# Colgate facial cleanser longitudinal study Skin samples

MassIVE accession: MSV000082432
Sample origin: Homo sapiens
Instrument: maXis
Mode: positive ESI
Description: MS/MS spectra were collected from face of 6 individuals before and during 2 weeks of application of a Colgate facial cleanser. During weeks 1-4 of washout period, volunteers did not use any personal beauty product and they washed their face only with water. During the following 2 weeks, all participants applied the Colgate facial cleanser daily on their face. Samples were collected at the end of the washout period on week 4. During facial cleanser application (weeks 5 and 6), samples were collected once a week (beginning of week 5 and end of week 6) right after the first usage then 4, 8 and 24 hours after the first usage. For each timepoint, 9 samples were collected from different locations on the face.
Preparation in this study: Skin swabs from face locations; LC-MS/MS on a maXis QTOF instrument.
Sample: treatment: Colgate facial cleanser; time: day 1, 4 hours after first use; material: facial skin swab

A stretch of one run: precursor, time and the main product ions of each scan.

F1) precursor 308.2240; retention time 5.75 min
308.226 100
192.137 43
290.216 29
292.229 28
193.115 24
164.112 23
291.194 22
170.107 22
289.178 22
295.188 22
109.099 20
208.215 19
306.295 19
263.244 18
166.113 17
251.202 17
249.144 16
247.215 15

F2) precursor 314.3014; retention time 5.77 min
296.293 100
297.296 22
149.059 17
266.288 11
105.033 10
278.291 8
135.082 6
236.223 6
277.213 6
277.233 6
221.183 5
106.041 5
199.152 5
137.133 4
107.088 4
109.105 4
207.217 4
95.089 4

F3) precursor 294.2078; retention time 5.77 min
259.198 100
253.180 99
160.131 89
253.235 88
266.261 80
275.167 78
292.197 78
225.138 77
95.082 76
226.152 75
277.229 74
278.210 72
139.112 67
237.235 67
99.046 65
241.199 64
169.105 63
266.302 63

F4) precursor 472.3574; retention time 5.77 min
472.356 100
236.159 90
277.212 30
133.106 29
237.155 28
93.072 26
167.113 24
184.095 23
438.285 22
428.331 22
143.099 21
428.194 21
437.311 21
199.158 20
155.097 20
175.123 20
107.077 19
123.086 19

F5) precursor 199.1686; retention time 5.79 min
199.166 100
163.144 98
181.159 51
97.062 40
97.101 36
99.082 32
125.098 31
126.096 21
95.047 17
137.128 16
129.100 16
139.105 11
153.080 11
98.104 10

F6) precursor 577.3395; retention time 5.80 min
577.344 100
275.124 79
575.328 38
143.106 25
220.099 17
371.252 15
283.188 14
96.084 14
291.191 14
215.183 13
501.330 13
166.089 13
419.316 13
380.213 13
293.211 13
145.103 12
291.146 12
93.067 12

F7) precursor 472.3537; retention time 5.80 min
236.152 100
237.150 32
111.083 25
454.350 24
196.172 14
307.151 13
165.130 12
277.138 12
455.376 12
206.126 12
449.174 11
157.104 11
202.090 11
280.157 11
410.186 10
265.214 10
204.135 9
205.163 9

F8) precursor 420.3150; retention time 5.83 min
420.320 100
156.071 39
110.071 27
181.085 21
418.261 20
139.113 20
125.103 20
275.158 14
187.147 14
184.951 14
203.140 13
279.164 13
402.258 13
366.173 13
101.057 12
210.076 12
404.339 12
177.121 11

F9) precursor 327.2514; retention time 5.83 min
117.053 100
327.255 62
293.252 20
311.139 19
199.150 15
247.231 14
257.065 13
131.082 13
153.089 13
308.300 12
187.147 12
307.273 12
291.185 11
255.230 10
295.139 10
135.074 10
189.021 9
313.957 8

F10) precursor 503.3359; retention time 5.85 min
503.341 100
501.311 30
387.255 24
293.211 23
339.192 19
233.071 19
165.086 18
167.070 18
111.114 18
167.109 18
279.164 17
133.112 17
179.111 16
345.261 16
217.193 16
245.131 15
293.153 15
235.126 15

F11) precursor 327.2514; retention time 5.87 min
117.059 100
195.152 22
99.049 21
209.201 21
237.230 20
279.204 20
183.132 20
118.064 19
233.026 19
285.292 19
307.237 19
109.102 18
289.247 18
245.197 17
292.284 16
269.236 15
291.178 15
245.130 15

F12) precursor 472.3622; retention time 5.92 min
472.356 100
200.141 57
217.192 46
259.151 38
349.234 35
377.145 34
470.258 34
197.125 33
149.136 32
155.146 32
156.105 32
213.145 32
313.219 32
454.336 32
457.275 32
163.106 31
394.276 31
205.150 30
